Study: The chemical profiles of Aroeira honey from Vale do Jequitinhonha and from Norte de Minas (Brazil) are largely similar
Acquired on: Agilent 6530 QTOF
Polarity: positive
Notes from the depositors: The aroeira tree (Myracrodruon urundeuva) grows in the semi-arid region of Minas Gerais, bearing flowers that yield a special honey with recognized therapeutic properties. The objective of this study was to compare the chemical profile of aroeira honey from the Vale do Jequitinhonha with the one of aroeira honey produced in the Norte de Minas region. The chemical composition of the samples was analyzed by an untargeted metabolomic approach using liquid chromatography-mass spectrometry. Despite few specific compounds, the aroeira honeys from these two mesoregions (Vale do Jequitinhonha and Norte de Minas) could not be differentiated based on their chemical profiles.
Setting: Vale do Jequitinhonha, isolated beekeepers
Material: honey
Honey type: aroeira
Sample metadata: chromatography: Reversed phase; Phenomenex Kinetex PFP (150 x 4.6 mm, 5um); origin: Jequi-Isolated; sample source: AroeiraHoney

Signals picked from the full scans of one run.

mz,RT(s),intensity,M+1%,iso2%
130.028,345,1.0e3,-,-
102.128,345,2.6e3,-,-
506.419,346,9.8e2,-,-
384.149,346,9.9e2,-,-
122.968,347,1.4e3,-,-
144.982,347,9.8e2,-,-
121.029,348,2.1e3,-,-
329.174,348,1.3e3,-,-
133.065,348,1.1e3,-,-
320.111,348,1.1e3,-,-
170.996,348,1.6e3,-,-
227.239,348,1.0e3,-,-
299.115,349,2.8e3,-,-
131.930,349,4.6e3,-,-
126.969,349,1.2e3,-,-
255.268,349,1.1e3,-,-
111.047,349,1.0e3,-,-
120.081,349,9.9e2,-,-
265.021,350,1.7e3,-,-
216.979,350,1.4e3,-,-
241.106,350,1.3e3,-,-
441.803,350,1.2e3,-,-
104.107,350,9.7e2,-,-
170.994,351,1.7e3,-,-
158.995,351,1.0e3,-,-
149.059,351,1.7e3,-,-
236.149,352,1.1e3,-,-
251.168,353,3.6e3,-,-
297.243,353,1.3e3,-,-
392.288,353,1.1e3,-,-
166.960,353,1.1e3,-,-
179.071,353,1.2e3,-,-
322.128,354,2.8e3,-,-
543.181,354,2.6e3,27,-
177.102,354,1.2e3,-,-
120.907,354,1.1e3,-,-
126.950,354,1.0e3,-,-
339.156,354,2.4e3,-,-
234.158,354,1.8e3,-,-
176.092,354,1.4e3,-,-
252.170,354,9.7e2,-,-
263.093,355,1.6e3,-,-
175.918,355,1.3e3,-,-
134.941,355,1.0e3,-,-
254.996,355,9.8e2,-,-
412.217,355,2.2e3,-,-
132.044,355,1.3e3,-,-
214.143,355,1.2e3,-,-
180.040,355,1.0e3,-,-
130.066,356,1.7e3,-,-
351.119,356,1.6e3,-,-
224.127,356,1.4e3,-,-
383.146,357,2.8e3,25,-
214.145,358,1.3e3,-,-
353.169,358,1.1e3,-,-
122.054,358,9.8e2,-,-
244.942,358,1.7e3,-,-
112.956,358,1.6e3,-,-
441.801,358,1.4e3,-,-
124.962,359,1.1e3,-,-
338.127,359,1.1e3,-,-
441.297,360,1.4e3,-,-
338.121,360,1.3e3,-,-
353.302,360,1.2e3,38,-
174.101,360,1.1e3,-,-
133.064,361,1.1e3,-,-
122.096,361,3.3e3,-,-
109.944,361,1.8e3,-,-
121.030,362,4.3e3,-,-
161.060,362,2.2e3,-,-
279.160,362,2.2e3,-,-
315.157,362,1.9e3,-,-
273.185,362,1.5e3,-,-
179.069,362,1.1e3,-,-
297.240,362,2.4e3,22,-
122.967,362,1.8e3,-,-
124.040,362,1.4e3,-,-
105.033,362,1.2e3,-,-
341.266,362,1.2e3,-,-
142.906,362,9.6e2,-,-
122.055,363,1.4e3,-,-
943.994,363,1.3e3,-,-
111.044,363,1.3e3,-,-
255.268,363,1.2e3,-,-
213.184,363,9.8e2,-,-
365.107,364,1.6e3,-,-
329.172,364,2.3e3,-,-
265.024,364,1.9e3,-,-
216.980,364,1.1e3,-,-
158.062,365,1.0e3,-,-
166.958,366,1.5e3,-,-
135.043,366,1.4e3,-,-
414.269,366,2.0e3,-,-
178.123,366,1.5e3,-,-
308.111,366,1.4e3,-,-
158.997,367,1.0e3,-,-
114.950,367,1.2e3,-,-
371.314,367,1.0e3,-,-
273.188,368,1.1e3,-,-
104.049,368,9.7e2,-,-
